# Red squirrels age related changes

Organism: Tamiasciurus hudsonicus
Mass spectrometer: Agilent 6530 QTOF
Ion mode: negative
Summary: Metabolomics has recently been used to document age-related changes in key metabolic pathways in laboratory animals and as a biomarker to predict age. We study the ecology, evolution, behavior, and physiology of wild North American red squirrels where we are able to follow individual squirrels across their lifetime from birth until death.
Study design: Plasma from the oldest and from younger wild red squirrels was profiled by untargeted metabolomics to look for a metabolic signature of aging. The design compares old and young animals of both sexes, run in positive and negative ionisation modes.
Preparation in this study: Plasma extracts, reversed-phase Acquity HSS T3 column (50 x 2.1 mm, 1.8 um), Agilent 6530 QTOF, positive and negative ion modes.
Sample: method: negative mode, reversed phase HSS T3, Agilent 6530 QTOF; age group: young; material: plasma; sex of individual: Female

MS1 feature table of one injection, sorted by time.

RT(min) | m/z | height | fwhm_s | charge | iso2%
13.28 | 227.090 | 8.7e3 | 6 | 1 | -
13.28 | 217.061 | 4.9e3 | 6 | 1 | 35
13.28 | 341.192 | 2.2e3 | 3 | 1 | -
13.31 | 409.217 | 1.6e3 | 7 | - | -
13.33 | 213.112 | 1.8e3 | 6 | - | -
13.36 | 242.945 | 1.7e3 | 48 | - | -
13.38 | 511.255 | 2.6e3 | 7 | 1 | -
13.38 | 513.270 | 2.4e3 | 5 | - | -
13.43 | 190.928 | 2.1e3 | 305 | - | -
13.47 | 425.184 | 1.9e3 | 6 | - | -
13.48 | 399.194 | 1.7e3 | 4 | - | -
13.48 | 203.128 | 3.3e3 | 6 | 1 | -
13.49 | 327.145 | 1.7e3 | 5 | - | -
13.52 | 429.213 | 1.7e3 | 6 | 1 | -
13.53 | 223.098 | 2.4e3 | 7 | - | -
13.53 | 134.867 | 2.0e3 | 37 | - | -
13.55 | 523.219 | 1.0e4 | 5 | 1 | -
13.55 | 530.279 | 7.4e3 | 8 | 1 | 15
13.57 | 413.251 | 2.7e3 | 6 | 1 | -
13.58 | 313.122 | 1.8e3 | 5 | - | -
13.59 | 313.119 | 1.7e3 | 5 | 1 | -
13.61 | 507.198 | 5.5e3 | 4 | 1 | -
13.61 | 422.182 | 2.8e3 | 6 | 1 | -
13.63 | 388.205 | 2.1e3 | 5 | - | -
13.64 | 341.125 | 2.9e3 | 8 | 1 | -
13.65 | 327.145 | 6.0e3 | 6 | 1 | -
13.65 | 471.223 | 3.0e3 | 5 | 1 | -
13.66 | 173.118 | 3.4e3 | 5 | - | -
13.67 | 513.271 | 1.2e4 | 6 | 1 | 8
13.67 | 169.087 | 2.9e3 | 6 | - | -
13.70 | 359.171 | 8.9e3 | 5 | 1 | 7
13.71 | 163.076 | 7.6e3 | 6 | 1 | -
13.71 | 207.051 | 2.2e3 | 141 | - | -
13.73 | 509.239 | 4.1e3 | 6 | 1 | -
13.73 | 511.254 | 2.7e3 | 8 | - | -
13.73 | 253.106 | 2.4e3 | 7 | - | -
13.77 | 187.133 | 2.0e3 | 6 | - | -
13.78 | 525.239 | 3.0e3 | 5 | 1 | -
13.79 | 387.202 | 1.0e4 | 6 | 1 | 7
13.80 | 267.160 | 4.7e3 | 6 | - | -
13.81 | 539.217 | 2.3e3 | 5 | 1 | -
13.83 | 419.229 | 4.3e3 | 12 | 1 | -
13.84 | 269.175 | 6.5e3 | 5 | 1 | -
13.85 | 471.223 | 2.0e3 | 8 | 1 | -
13.85 | 495.258 | 1.9e3 | 8 | - | -
13.86 | 375.181 | 2.9e3 | 10 | 1 | -
13.86 | 134.867 | 2.1e3 | 40 | - | -
13.87 | 493.244 | 4.6e3 | 5 | 1 | -
13.87 | 303.145 | 4.0e3 | 5 | 1 | -
13.87 | 290.142 | 2.4e3 | 5 | - | -
13.87 | 365.197 | 2.1e3 | 6 | 1 | -
13.87 | 399.193 | 1.7e3 | 7 | - | -
13.88 | 251.130 | 1.9e3 | 5 | - | -
13.88 | 377.197 | 1.6e3 | 6 | 1 | -
13.90 | 385.187 | 1.0e4 | 5 | 1 | -
13.90 | 411.089 | 5.9e3 | 21 | - | -
13.91 | 242.947 | 1.7e3 | 13 | - | -
13.93 | 412.092 | 1.7e3 | 21 | - | -
13.95 | 288.619 | 1.6e3 | 51 | - | -
13.97 | 525.266 | 1.9e3 | 11 | - | -
13.99 | 511.253 | 3.4e3 | 6 | 1 | -
14.01 | 513.270 | 7.5e3 | 5 | 1 | -
14.01 | 381.228 | 3.2e3 | 6 | 1 | -
14.01 | 441.120 | 1.7e3 | 5 | - | -
14.02 | 263.071 | 6.9e3 | 5 | 1 | -
14.02 | 486.067 | 1.8e3 | 5 | - | -
14.02 | 451.229 | 1.8e3 | 4 | 1 | -
14.03 | 424.197 | 5.3e3 | 8 | - | -
14.03 | 331.192 | 4.4e3 | 5 | 1 | -
14.03 | 475.195 | 3.0e3 | 6 | 1 | -
14.03 | 493.154 | 3.7e3 | 6 | 1 | -
14.06 | 225.113 | 5.3e3 | 7 | 1 | -
14.06 | 379.210 | 1.6e3 | 4 | - | -
14.07 | 303.145 | 6.6e3 | 6 | 1 | -
14.08 | 229.144 | 3.9e3 | 5 | - | -
14.09 | 667.334 | 7.0e3 | 8 | 1 | -
14.09 | 515.286 | 5.1e3 | 5 | 1 | -
14.09 | 385.186 | 3.4e3 | 6 | - | -
14.12 | 509.239 | 1.2e4 | 5 | 1 | -
14.13 | 431.228 | 5.3e3 | 5 | 1 | -
14.15 | 415.178 | 3.7e3 | 5 | 1 | -
14.16 | 349.201 | 3.4e3 | 13 | 1 | -
14.17 | 723.249 | 2.2e3 | 10 | 1 | -
14.18 | 377.181 | 3.2e3 | 5 | 1 | -
14.20 | 290.143 | 3.0e3 | 5 | - | -
14.22 | 523.220 | 3.1e3 | 6 | 1 | -
14.22 | 288.619 | 1.8e3 | 30 | - | -
14.28 | 183.102 | 6.1e3 | 6 | 1 | -
14.28 | 427.161 | 2.3e3 | 6 | 1 | -
14.28 | 242.946 | 1.7e3 | 23 | - | -
14.33 | 523.224 | 1.8e3 | 5 | - | -
14.33 | 213.113 | 4.4e3 | 5 | - | -
14.34 | 343.140 | 9.6e3 | 5 | 1 | -
14.34 | 134.869 | 1.9e3 | 4 | - | -
14.34 | 525.250 | 1.6e3 | 11 | - | -
14.35 | 246.153 | 5.8e3 | 5 | 1 | 7
14.35 | 228.160 | 3.2e3 | 5 | - | -
14.37 | 389.196 | 2.1e3 | 5 | - | -
14.38 | 525.264 | 2.3e3 | 4 | 1 | 26
14.38 | 327.144 | 1.8e3 | 6 | - | -
